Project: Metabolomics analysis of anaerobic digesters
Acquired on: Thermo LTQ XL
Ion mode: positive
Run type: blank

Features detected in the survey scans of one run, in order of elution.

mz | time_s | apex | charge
155.154 | 1011 | 1.0e4 | -
474.975 | 1011 | 9.6e3 | -
139.990 | 1011 | 7.5e3 | -
181.979 | 1011 | 6.9e3 | -
458.347 | 1012 | 1.1e4 | -
202.019 | 1012 | 7.9e3 | -
165.965 | 1013 | 1.9e4 | -
158.153 | 1013 | 1.2e4 | -
268.097 | 1014 | 2.9e4 | -
288.117 | 1014 | 1.6e4 | -
83.060 | 1014 | 8.8e3 | -
255.989 | 1015 | 7.7e3 | -
358.368 | 1015 | 1.0e4 | -
207.488 | 1015 | 6.4e3 | -
158.012 | 1016 | 1.3e5 | -
262.042 | 1016 | 1.1e4 | -
240.999 | 1016 | 1.1e4 | -
306.264 | 1017 | 1.2e4 | -
193.143 | 1017 | 1.1e4 | -
90.525 | 1017 | 7.9e3 | -
158.996 | 1019 | 2.1e5 | 1
98.975 | 1019 | 2.3e4 | -
143.994 | 1019 | 8.5e3 | -
164.106 | 1020 | 7.0e4 | -
289.113 | 1020 | 1.1e4 | -
398.002 | 1020 | 7.4e3 | -
74.096 | 1021 | 2.6e5 | -
183.047 | 1021 | 3.0e4 | -
326.067 | 1021 | 1.5e4 | -
164.140 | 1021 | 1.4e4 | -
358.012 | 1021 | 1.0e4 | -
325.073 | 1022 | 2.1e4 | -
200.019 | 1022 | 2.1e4 | -
149.117 | 1022 | 8.7e3 | -
256.951 | 1023 | 1.0e4 | -
89.079 | 1023 | 8.0e3 | -
164.107 | 1023 | 1.3e5 | -
200.018 | 1023 | 3.0e4 | -
286.108 | 1023 | 2.3e4 | -
60.043 | 1023 | 2.0e4 | -
60.057 | 1023 | 1.0e4 | -
74.096 | 1024 | 2.5e5 | -
286.120 | 1024 | 2.4e4 | -
200.030 | 1024 | 7.9e3 | -
77.004 | 1024 | 6.6e3 | -
166.106 | 1025 | 2.1e5 | -
118.086 | 1025 | 2.0e4 | -
157.974 | 1025 | 8.0e3 | -
139.990 | 1027 | 7.7e3 | -
255.990 | 1027 | 5.7e3 | -
101.071 | 1028 | 4.2e4 | -
354.941 | 1028 | 2.2e4 | -
286.105 | 1028 | 1.6e4 | -
458.347 | 1028 | 1.0e4 | -
289.111 | 1028 | 8.9e3 | -
195.123 | 1028 | 8.3e3 | -
172.152 | 1029 | 9.0e3 | -
208.557 | 1030 | 7.7e3 | -
222.151 | 1030 | 5.7e3 | -
165.109 | 1031 | 3.5e5 | -
204.995 | 1031 | 3.0e4 | -
268.102 | 1031 | 1.5e4 | -
414.321 | 1031 | 1.3e4 | -
305.087 | 1031 | 1.2e4 | -
168.122 | 1031 | 1.2e4 | -
158.984 | 1032 | 1.4e4 | -
120.966 | 1032 | 1.1e4 | -
208.990 | 1032 | 1.0e4 | -
83.060 | 1032 | 7.4e3 | -
287.117 | 1032 | 1.3e5 | -
326.067 | 1032 | 1.6e4 | -
317.989 | 1032 | 1.2e4 | -
302.305 | 1032 | 9.4e3 | -
183.061 | 1032 | 9.2e3 | -
158.986 | 1033 | 1.2e4 | -
98.975 | 1034 | 2.0e4 | -
77.071 | 1034 | 1.8e4 | -
289.113 | 1034 | 1.3e4 | -
99.091 | 1034 | 1.1e4 | -
449.215 | 1034 | 1.0e4 | -
82.970 | 1034 | 9.6e3 | -
59.061 | 1035 | 1.7e4 | -
298.994 | 1035 | 1.2e4 | -
141.113 | 1035 | 1.1e4 | -
402.047 | 1035 | 6.3e3 | -
198.950 | 1036 | 1.1e4 | -
164.125 | 1036 | 1.0e4 | -
75.099 | 1036 | 8.8e3 | -
455.347 | 1036 | 8.7e3 | -
194.687 | 1036 | 7.7e3 | -
277.478 | 1036 | 7.6e3 | -
279.159 | 1037 | 2.2e4 | -
151.096 | 1037 | 1.1e4 | -
195.122 | 1037 | 9.3e3 | -
218.996 | 1038 | 2.2e4 | -
256.947 | 1038 | 1.1e4 | -
59.047 | 1038 | 9.6e3 | -
165.107 | 1040 | 1.1e4 | -
254.938 | 1040 | 5.5e3 | -
164.094 | 1040 | 1.2e4 | -
218.974 | 1041 | 7.4e3 | -
191.022 | 1041 | 7.4e3 | -
114.893 | 1041 | 6.2e3 | -
109.076 | 1041 | 6.0e3 | -
61.047 | 1042 | 1.5e4 | -
219.037 | 1042 | 1.1e4 | -
80.993 | 1042 | 1.0e4 | -
306.263 | 1042 | 9.5e3 | -
159.999 | 1042 | 7.2e3 | -
255.940 | 1043 | 7.5e3 | -
123.089 | 1043 | 6.9e3 | -
196.918 | 1044 | 1.6e4 | -
81.988 | 1045 | 3.4e4 | -
267.171 | 1045 | 8.4e3 | -
325.072 | 1046 | 2.6e4 | -
164.093 | 1046 | 1.1e4 | -
523.302 | 1046 | 1.0e4 | -
200.027 | 1047 | 1.5e4 | -
123.093 | 1048 | 8.3e3 | -
165.050 | 1048 | 6.8e3 | -
255.989 | 1048 | 6.7e3 | -
286.120 | 1048 | 2.5e4 | -
164.171 | 1048 | 2.1e4 | -
146.099 | 1048 | 1.9e4 | -
83.060 | 1048 | 8.6e3 | -
338.967 | 1049 | 7.4e3 | -
79.990 | 1050 | 1.0e4 | -
136.940 | 1051 | 5.5e4 | -
112.895 | 1051 | 1.7e4 | -
114.091 | 1051 | 1.7e4 | -
164.122 | 1051 | 1.4e4 | -
164.123 | 1051 | 1.1e4 | -
324.060 | 1051 | 7.8e3 | -
89.071 | 1051 | 7.4e3 | -
268.103 | 1052 | 1.5e4 | -
167.963 | 1052 | 1.2e4 | -
164.125 | 1052 | 1.1e4 | -
172.152 | 1052 | 9.4e3 | -
419.276 | 1052 | 8.4e3 | -
146.093 | 1053 | 2.4e4 | -
118.086 | 1053 | 2.2e4 | -
463.302 | 1053 | 9.2e3 | -
89.079 | 1054 | 7.4e3 | -
164.107 | 1055 | 9.2e4 | -
177.006 | 1055 | 8.6e3 | -
288.117 | 1057 | 1.3e4 | -
163.132 | 1057 | 1.0e4 | -
256.952 | 1057 | 9.5e3 | -
193.142 | 1057 | 9.1e3 | -
139.991 | 1057 | 7.4e3 | -
77.071 | 1057 | 2.2e4 | -
406.203 | 1057 | 9.4e3 | -
270.094 | 1057 | 5.9e3 | -
98.975 | 1058 | 1.6e4 | -
104.107 | 1058 | 1.1e4 | -
159.999 | 1058 | 7.6e3 | -
255.989 | 1058 | 5.9e3 | -
237.979 | 1059 | 1.1e4 | -
354.907 | 1059 | 1.1e4 | -
105.042 | 1059 | 7.6e3 | -
158.001 | 1059 | 7.1e3 | -
109.076 | 1060 | 6.1e3 | -
155.154 | 1061 | 9.6e3 | -
192.544 | 1061 | 5.9e3 | -
458.347 | 1062 | 1.1e4 | -
449.216 | 1062 | 9.8e3 | -
157.974 | 1063 | 9.0e3 | -
140.001 | 1064 | 3.3e5 | -
98.975 | 1064 | 1.4e4 | -
158.985 | 1064 | 1.4e4 | -
268.097 | 1065 | 2.7e4 | -
243.287 | 1065 | 1.2e4 | -
81.520 | 1065 | 1.0e4 | -
172.152 | 1065 | 5.6e3 | -
256.949 | 1066 | 1.0e4 | -
207.159 | 1066 | 1.0e4 | -
240.999 | 1066 | 1.0e4 | -
302.305 | 1066 | 9.1e3 | -
223.005 | 1066 | 7.7e3 | -
365.157 | 1066 | 7.5e3 | -
149.116 | 1066 | 6.1e3 | -
59.061 | 1067 | 1.1e4 | -
114.892 | 1067 | 6.4e3 | -
200.018 | 1068 | 1.3e4 | -
181.979 | 1068 | 8.5e3 | -
402.046 | 1068 | 6.5e3 | -
124.087 | 1069 | 1.5e4 | -
200.028 | 1069 | 1.3e4 | -
164.094 | 1069 | 8.6e3 | -
306.264 | 1069 | 7.4e3 | -
268.103 | 1070 | 1.3e4 | -
523.302 | 1070 | 9.7e3 | -
324.061 | 1070 | 7.2e3 | -
155.154 | 1071 | 1.0e4 | -
277.478 | 1072 | 1.0e4 | -
391.285 | 1072 | 9.3e3 | -
143.994 | 1072 | 9.3e3 | -
193.142 | 1072 | 8.7e3 | -
104.107 | 1072 | 8.2e3 | -
83.060 | 1072 | 6.5e3 | -
269.100 | 1072 | 6.4e3 | -
140.002 | 1073 | 3.6e5 | -
74.096 | 1073 | 2.3e5 | -
64.015 | 1073 | 1.3e5 | -
305.087 | 1073 | 1.3e4 | -
419.277 | 1073 | 1.2e4 | -
502.373 | 1073 | 6.8e3 | -
325.073 | 1074 | 2.5e4 | -
237.945 | 1074 | 1.2e4 | -
200.042 | 1074 | 7.5e3 | -
146.093 | 1074 | 1.9e4 | -
358.368 | 1074 | 1.0e4 | -
202.019 | 1074 | 7.1e3 | -
202.027 | 1075 | 8.4e3 | -
326.066 | 1076 | 1.9e4 | -
118.086 | 1076 | 1.6e4 | -
286.108 | 1076 | 1.6e4 | -
60.057 | 1076 | 1.0e4 | -
298.994 | 1076 | 7.1e3 | -
289.113 | 1077 | 1.6e4 | -
192.052 | 1077 | 1.2e4 | -
195.122 | 1077 | 9.4e3 | -
398.002 | 1077 | 8.5e3 | -
139.991 | 1077 | 6.9e3 | -
112.895 | 1078 | 1.8e4 | -
176.139 | 1078 | 1.1e4 | -
120.966 | 1078 | 7.5e3 | -
198.950 | 1078 | 5.6e3 | -
164.106 | 1079 | 6.7e4 | -
112.896 | 1079 | 1.5e4 | -
158.985 | 1079 | 1.1e4 | -
262.042 | 1079 | 8.1e3 | -
135.101 | 1079 | 6.7e3 | -
146.094 | 1080 | 2.1e4 | -
414.321 | 1080 | 1.2e4 | -
98.975 | 1081 | 1.7e4 | -
268.103 | 1081 | 1.5e4 | -
165.050 | 1081 | 7.0e3 | -
255.940 | 1081 | 6.8e3 | -
158.012 | 1082 | 7.6e4 | -
202.027 | 1082 | 9.2e3 | -
358.012 | 1082 | 6.3e3 | -
164.049 | 1083 | 2.2e4 | -
114.893 | 1083 | 8.9e3 | -
402.047 | 1083 | 8.3e3 | -
158.986 | 1083 | 1.6e4 | -
146.099 | 1083 | 1.4e4 | -
164.107 | 1084 | 9.0e4 | -
200.014 | 1085 | 6.3e3 | -
98.975 | 1086 | 1.2e4 | -
220.021 | 1086 | 8.5e3 | -
69.044 | 1086 | 5.9e3 | -
200.028 | 1087 | 1.1e4 | -
172.152 | 1087 | 6.3e3 | -
212.086 | 1088 | 1.2e4 | -
163.132 | 1088 | 8.7e3 | -
98.975 | 1089 | 1.0e4 | -
324.061 | 1089 | 8.4e3 | -
338.967 | 1090 | 6.3e3 | -
98.975 | 1091 | 1.2e4 | -
158.986 | 1092 | 8.3e3 | -
286.098 | 1092 | 8.1e3 | -
99.091 | 1092 | 7.3e3 | -
222.004 | 1092 | 6.9e3 | -
139.989 | 1092 | 1.1e4 | -
74.096 | 1093 | 2.1e5 | -
286.120 | 1093 | 2.2e4 | -
286.106 | 1093 | 2.1e4 | -
458.347 | 1093 | 1.2e4 | -
81.520 | 1093 | 8.3e3 | -
164.091 | 1093 | 8.3e3 | -
269.102 | 1094 | 5.8e3 | -
241.528 | 1095 | 1.8e4 | -
164.094 | 1095 | 1.0e4 | -
89.071 | 1095 | 8.5e3 | -
77.004 | 1095 | 7.6e3 | -
202.027 | 1095 | 5.9e3 | -
200.996 | 1097 | 1.1e4 | -
256.951 | 1097 | 8.3e3 | -
64.015 | 1098 | 1.2e5 | -
326.066 | 1098 | 1.9e4 | -
267.172 | 1098 | 1.2e4 | -
302.305 | 1098 | 8.8e3 | -
419.276 | 1098 | 7.3e3 | -
198.950 | 1098 | 6.3e3 | -
147.093 | 1098 | 6.0e3 | -
158.153 | 1099 | 7.8e3 | -
90.525 | 1099 | 7.7e3 | -
74.096 | 1100 | 1.9e5 | 1
268.103 | 1100 | 1.8e4 | -
324.060 | 1100 | 5.5e3 | -
60.057 | 1100 | 1.0e4 | -
294.929 | 1100 | 8.4e3 | -
192.052 | 1101 | 9.0e3 | -
321.131 | 1101 | 5.8e3 | -
77.071 | 1102 | 1.6e4 | -
98.975 | 1102 | 1.3e4 | -
157.974 | 1102 | 9.9e3 | -
104.107 | 1102 | 9.7e3 | -
523.302 | 1102 | 6.2e3 | -
197.956 | 1102 | 6.0e3 | -
181.028 | 1103 | 3.3e5 | -
99.091 | 1103 | 1.1e4 | -
609.176 | 1103 | 9.0e3 | -
155.154 | 1103 | 8.9e3 | -
166.106 | 1104 | 2.5e5 | -
194.683 | 1104 | 1.0e4 | -
193.143 | 1104 | 9.8e3 | -
338.967 | 1104 | 6.2e3 | -
130.058 | 1104 | 6.1e3 | -
140.002 | 1105 | 3.0e5 | -
325.073 | 1105 | 2.5e4 | -
255.940 | 1105 | 6.4e3 | -
326.068 | 1106 | 2.5e4 | -
146.094 | 1106 | 1.7e4 | -
200.018 | 1106 | 1.3e4 | -
195.122 | 1106 | 9.2e3 | -
172.152 | 1107 | 9.7e3 | -
164.089 | 1107 | 8.6e3 | -
455.348 | 1107 | 7.9e3 | -
74.096 | 1109 | 2.3e5 | -
268.098 | 1109 | 2.0e4 | -
286.098 | 1109 | 9.1e3 | -
200.042 | 1109 | 7.0e3 | -
184.045 | 1110 | 1.3e4 | -
164.124 | 1110 | 1.2e4 | -
306.263 | 1110 | 7.8e3 | -
289.113 | 1111 | 1.1e4 | -
158.986 | 1111 | 1.0e4 | -
196.918 | 1111 | 8.1e3 | -
90.526 | 1111 | 6.0e3 | -
171.149 | 1112 | 7.6e4 | -
146.093 | 1112 | 2.4e4 | -
324.060 | 1112 | 6.1e3 | -
166.106 | 1114 | 2.4e5 | -
288.117 | 1114 | 2.3e4 | -
100.112 | 1114 | 1.1e4 | -
243.288 | 1114 | 8.9e3 | -
139.991 | 1115 | 9.2e3 | -
202.027 | 1115 | 8.0e3 | -
204.016 | 1116 | 2.0e4 | -
114.091 | 1116 | 1.6e4 | -
80.993 | 1116 | 9.2e3 | -
59.073 | 1116 | 7.6e3 | -
81.987 | 1117 | 2.6e4 | -
176.139 | 1117 | 1.2e4 | -
200.027 | 1117 | 1.1e4 | -
74.096 | 1117 | 2.0e5 | -
146.094 | 1117 | 2.1e4 | -
168.123 | 1117 | 9.2e3 | -
398.002 | 1118 | 1.1e4 | -
124.087 | 1119 | 1.9e4 | -
83.060 | 1119 | 1.4e4 | -
222.005 | 1119 | 6.0e3 | -
158.996 | 1120 | 8.9e4 | -
158.984 | 1120 | 1.4e4 | -
247.209 | 1120 | 1.3e4 | -
502.373 | 1120 | 9.8e3 | -
158.153 | 1120 | 8.4e3 | -
178.125 | 1121 | 3.8e4 | -
419.276 | 1121 | 7.3e3 | -
98.975 | 1122 | 1.1e4 | -
109.076 | 1122 | 9.2e3 | -
208.990 | 1122 | 7.8e3 | -
81.044 | 1122 | 6.8e3 | -
193.143 | 1124 | 7.4e3 | -
140.001 | 1125 | 2.9e5 | -
183.047 | 1125 | 2.7e4 | -
267.172 | 1125 | 9.1e3 | -
164.086 | 1125 | 8.2e3 | -
181.028 | 1126 | 3.0e5 | -
155.154 | 1126 | 6.0e3 | -
220.021 | 1126 | 6.3e3 | -
74.096 | 1127 | 2.1e5 | -
201.026 | 1127 | 5.1e4 | -
370.295 | 1127 | 1.3e4 | -
286.254 | 1127 | 5.9e3 | -
77.071 | 1128 | 1.5e4 | -
199.180 | 1128 | 1.3e4 | -
306.264 | 1128 | 1.0e4 | -
286.130 | 1128 | 9.4e3 | -
200.018 | 1128 | 9.4e3 | -
81.520 | 1128 | 9.2e3 | -
200.027 | 1128 | 9.0e3 | -
114.893 | 1128 | 8.3e3 | -
139.988 | 1128 | 6.9e3 | -
288.119 | 1130 | 9.2e3 | -
609.175 | 1130 | 8.4e3 | -
166.116 | 1131 | 1.1e4 | -
141.005 | 1131 | 9.9e3 | -
163.132 | 1131 | 7.2e3 | -
455.348 | 1131 | 7.1e3 | -
104.107 | 1132 | 7.4e3 | -
164.095 | 1133 | 1.7e4 | -
164.131 | 1133 | 7.8e3 | -
523.303 | 1133 | 5.7e3 | -
297.965 | 1134 | 9.0e3 | -
99.091 | 1135 | 9.2e3 | -
286.107 | 1135 | 2.6e4 | -
81.988 | 1136 | 2.7e4 | -
